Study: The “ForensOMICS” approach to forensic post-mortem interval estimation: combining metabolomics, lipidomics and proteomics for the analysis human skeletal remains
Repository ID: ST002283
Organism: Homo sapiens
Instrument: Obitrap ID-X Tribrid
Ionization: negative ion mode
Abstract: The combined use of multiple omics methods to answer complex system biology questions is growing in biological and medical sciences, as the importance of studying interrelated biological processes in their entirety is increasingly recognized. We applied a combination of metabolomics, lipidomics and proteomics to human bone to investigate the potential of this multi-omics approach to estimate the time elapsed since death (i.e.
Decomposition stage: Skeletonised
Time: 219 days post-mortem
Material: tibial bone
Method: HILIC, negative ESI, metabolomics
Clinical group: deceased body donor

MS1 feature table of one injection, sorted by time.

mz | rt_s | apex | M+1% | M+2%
673.571 | 533 | 6.8e4 | - | -
763.456 | 533 | 6.2e4 | - | -
626.545 | 533 | 5.1e4 | 47 | 73
797.398 | 533 | 4.5e4 | - | -
869.778 | 533 | 4.1e4 | - | -
423.419 | 533 | 4.0e4 | - | -
799.594 | 533 | 3.0e4 | - | -
430.926 | 533 | 4.4e4 | - | -
440.284 | 533 | 3.5e4 | - | -
881.626 | 534 | 3.4e4 | - | -
755.692 | 534 | 3.1e4 | - | -
468.895 | 534 | 2.8e4 | - | -
1156.719 | 534 | 2.8e4 | - | -
651.572 | 535 | 4.6e4 | - | -
870.780 | 535 | 2.8e4 | - | -
990.706 | 535 | 8.1e4 | 53 | -
1088.732 | 535 | 7.1e4 | 59 | -
640.542 | 535 | 6.6e4 | - | -
785.627 | 536 | 1.1e5 | 66 | 17
855.617 | 536 | 3.5e4 | - | -
647.556 | 536 | 3.1e4 | - | -
842.688 | 536 | 1.4e5 | 57 | 21
650.571 | 536 | 7.9e4 | - | -
641.545 | 536 | 6.5e4 | 36 | -
775.485 | 536 | 5.1e4 | - | -
658.552 | 536 | 4.0e4 | 56 | -
731.574 | 536 | 3.6e4 | - | -
475.450 | 536 | 3.0e4 | - | -
812.567 | 536 | 2.9e4 | - | -
406.305 | 536 | 2.8e4 | - | -
560.884 | 536 | 2.7e4 | - | -
614.526 | 537 | 1.4e5 | 38 | 38
695.595 | 537 | 1.0e5 | 66 | -
676.562 | 537 | 8.1e4 | 65 | 47
715.582 | 537 | 6.5e4 | 42 | -
652.584 | 537 | 3.9e4 | - | -
703.581 | 537 | 2.8e4 | - | -
686.591 | 537 | 1.5e5 | 41 | 15
654.565 | 537 | 9.2e4 | 58 | -
858.573 | 537 | 3.9e4 | - | -
767.580 | 537 | 3.9e4 | - | -
495.360 | 537 | 3.0e4 | - | -
774.484 | 538 | 1.4e5 | - | -
1061.633 | 538 | 7.5e4 | 59 | -
1069.724 | 538 | 6.9e4 | - | -
668.581 | 538 | 5.6e4 | 67 | -
987.629 | 538 | 3.9e4 | - | -
738.532 | 538 | 2.9e4 | - | -
993.645 | 539 | 1.5e5 | 59 | 24
847.643 | 539 | 7.6e4 | 66 | 54
644.536 | 539 | 6.1e4 | - | -
666.560 | 539 | 4.9e4 | 63 | -
1129.619 | 539 | 3.6e4 | 57 | -
602.526 | 539 | 1.4e5 | 45 | 39
676.586 | 539 | 6.3e4 | 68 | -
771.611 | 539 | 6.2e4 | 45 | -
915.629 | 539 | 4.4e4 | 56 | -
983.616 | 539 | 3.7e4 | - | -
1055.615 | 539 | 3.5e4 | - | -
787.587 | 539 | 2.8e4 | - | -
798.647 | 539 | 2.8e4 | - | -
680.542 | 539 | 2.7e4 | - | -
860.634 | 540 | 8.3e4 | 38 | 37
761.569 | 540 | 7.1e4 | 57 | -
863.767 | 540 | 3.9e4 | - | -
1139.745 | 540 | 3.7e4 | 86 | -
726.532 | 540 | 3.7e4 | - | -
797.645 | 540 | 3.2e4 | - | -
843.616 | 540 | 2.9e4 | - | -
1033.728 | 540 | 1.2e5 | 67 | 24
721.575 | 540 | 9.2e4 | - | -
653.545 | 540 | 7.6e4 | - | -
1070.728 | 540 | 4.2e4 | - | -
967.630 | 541 | 8.3e4 | 60 | 24
765.621 | 541 | 7.0e4 | 58 | -
840.469 | 541 | 6.9e4 | 60 | -
938.649 | 541 | 3.8e4 | - | -
704.542 | 541 | 3.1e4 | - | -
743.580 | 542 | 1.1e5 | 48 | -
997.673 | 542 | 7.1e4 | - | -
499.413 | 542 | 3.2e4 | - | -
1101.713 | 542 | 2.8e4 | - | -
764.453 | 542 | 6.6e4 | 62 | -
821.628 | 542 | 6.4e4 | - | -
1165.761 | 542 | 5.4e4 | 69 | 52
645.540 | 542 | 4.8e4 | - | -
834.617 | 542 | 3.9e4 | - | -
1035.617 | 542 | 3.9e4 | 67 | -
833.451 | 542 | 2.9e4 | - | -
671.555 | 542 | 2.9e4 | - | -
844.646 | 543 | 1.5e5 | 57 | -
888.674 | 543 | 5.2e4 | - | -
680.580 | 543 | 4.7e4 | - | -
777.591 | 543 | 3.6e4 | - | -
619.526 | 544 | 5.6e4 | 42 | -
670.553 | 544 | 3.7e4 | - | -
742.617 | 545 | 1.4e5 | 41 | -
746.519 | 545 | 1.2e5 | 50 | 20
747.606 | 545 | 1.0e5 | 34 | -
732.588 | 545 | 9.1e4 | - | -
734.586 | 545 | 6.7e4 | 30 | 29
749.584 | 545 | 4.8e4 | 64 | -
883.811 | 545 | 2.9e4 | - | -
627.574 | 545 | 2.8e4 | - | -
807.427 | 545 | 2.8e4 | - | -
769.625 | 545 | 4.1e4 | - | -
789.474 | 546 | 4.4e4 | - | -
625.260 | 546 | 3.1e4 | - | -
413.265 | 546 | 2.8e4 | - | -
580.863 | 546 | 2.7e4 | - | -
671.545 | 547 | 1.2e5 | 50 | -
523.507 | 547 | 8.9e4 | 50 | -
759.611 | 547 | 2.9e4 | - | -
889.677 | 547 | 2.7e4 | - | -
897.739 | 547 | 4.9e4 | 66 | -
1032.743 | 547 | 4.8e4 | - | -
951.745 | 547 | 4.1e4 | 53 | -
661.516 | 547 | 3.2e4 | - | -
634.820 | 547 | 3.1e4 | - | -
603.570 | 549 | 1.3e5 | 38 | -
751.407 | 549 | 6.8e4 | - | -
529.460 | 549 | 4.9e4 | 43 | -
838.615 | 549 | 4.0e4 | - | -
739.534 | 549 | 3.7e4 | - | -
762.454 | 549 | 9.0e4 | - | -
722.628 | 549 | 5.5e4 | 66 | -
991.641 | 550 | 3.2e4 | - | -
810.716 | 550 | 3.0e4 | - | -
612.298 | 550 | 3.0e4 | - | -
1102.746 | 550 | 4.6e4 | 54 | -
923.755 | 550 | 4.3e4 | 64 | -
990.644 | 550 | 3.1e4 | - | -
922.656 | 551 | 1.2e5 | 46 | -
658.553 | 551 | 3.4e4 | 52 | -
842.471 | 551 | 3.1e4 | - | -
668.581 | 551 | 5.0e4 | 48 | -
686.583 | 553 | 1.1e5 | 50 | 46
626.570 | 553 | 4.3e4 | - | -
818.625 | 553 | 8.8e4 | 56 | 50
670.596 | 553 | 4.5e4 | 51 | -
640.622 | 553 | 4.4e4 | 61 | -
887.461 | 553 | 3.7e4 | - | -
927.673 | 553 | 3.4e4 | 57 | -
682.598 | 554 | 4.6e4 | 56 | -
629.585 | 554 | 3.7e4 | - | -
1004.721 | 554 | 3.6e4 | - | -
964.629 | 554 | 3.1e4 | - | -
874.610 | 554 | 1.0e5 | - | -
896.641 | 554 | 7.0e4 | 49 | -
785.626 | 554 | 4.5e4 | 58 | -
672.568 | 554 | 4.4e4 | 41 | -
1011.685 | 554 | 3.9e4 | - | -
379.920 | 554 | 2.7e4 | - | -
778.563 | 555 | 7.4e4 | 75 | -
565.554 | 555 | 4.7e4 | - | -
833.669 | 555 | 7.7e4 | 49 | -
794.605 | 555 | 5.9e4 | - | -
977.759 | 555 | 3.9e4 | - | -
901.701 | 555 | 3.9e4 | 52 | -
377.242 | 556 | 3.3e4 | - | -
728.627 | 556 | 3.0e4 | - | -
997.672 | 557 | 9.7e4 | 91 | 32
758.563 | 557 | 5.1e4 | 48 | -
861.580 | 557 | 4.2e4 | 41 | -
836.579 | 557 | 1.0e5 | 37 | -
793.594 | 557 | 8.2e4 | - | -
871.686 | 557 | 7.8e4 | 53 | -
978.761 | 557 | 4.0e4 | - | -
734.527 | 557 | 3.8e4 | - | -
826.549 | 557 | 3.3e4 | - | -
729.599 | 557 | 3.2e4 | - | -
798.508 | 557 | 2.7e4 | - | -
702.578 | 558 | 1.5e5 | 48 | 29
752.547 | 558 | 9.9e4 | - | -
706.557 | 558 | 9.1e4 | 56 | -
736.526 | 558 | 3.7e4 | - | -
904.568 | 558 | 3.4e4 | 75 | -
706.594 | 558 | 3.1e4 | - | -
780.596 | 559 | 3.2e4 | - | -
677.582 | 559 | 3.0e4 | - | -
707.592 | 560 | 1.5e5 | 40 | -
884.680 | 560 | 6.0e4 | 54 | -
539.469 | 560 | 5.6e4 | - | -
670.552 | 560 | 5.6e4 | 52 | -
626.571 | 560 | 4.1e4 | - | -
1180.788 | 560 | 4.0e4 | 77 | -
515.894 | 560 | 3.1e4 | - | -
913.659 | 561 | 1.1e5 | 55 | -
758.590 | 561 | 6.4e4 | - | -
716.594 | 561 | 1.2e5 | - | -
926.651 | 561 | 6.3e4 | 51 | -
732.575 | 561 | 6.2e4 | - | -
981.646 | 561 | 5.0e4 | - | -
848.635 | 562 | 7.0e4 | 61 | 66
770.648 | 562 | 6.1e4 | 41 | -
760.618 | 562 | 4.6e4 | - | -
994.638 | 562 | 3.1e4 | - | -
832.449 | 564 | 4.4e4 | - | -
756.632 | 564 | 4.3e4 | - | -
788.658 | 564 | 3.8e4 | - | -
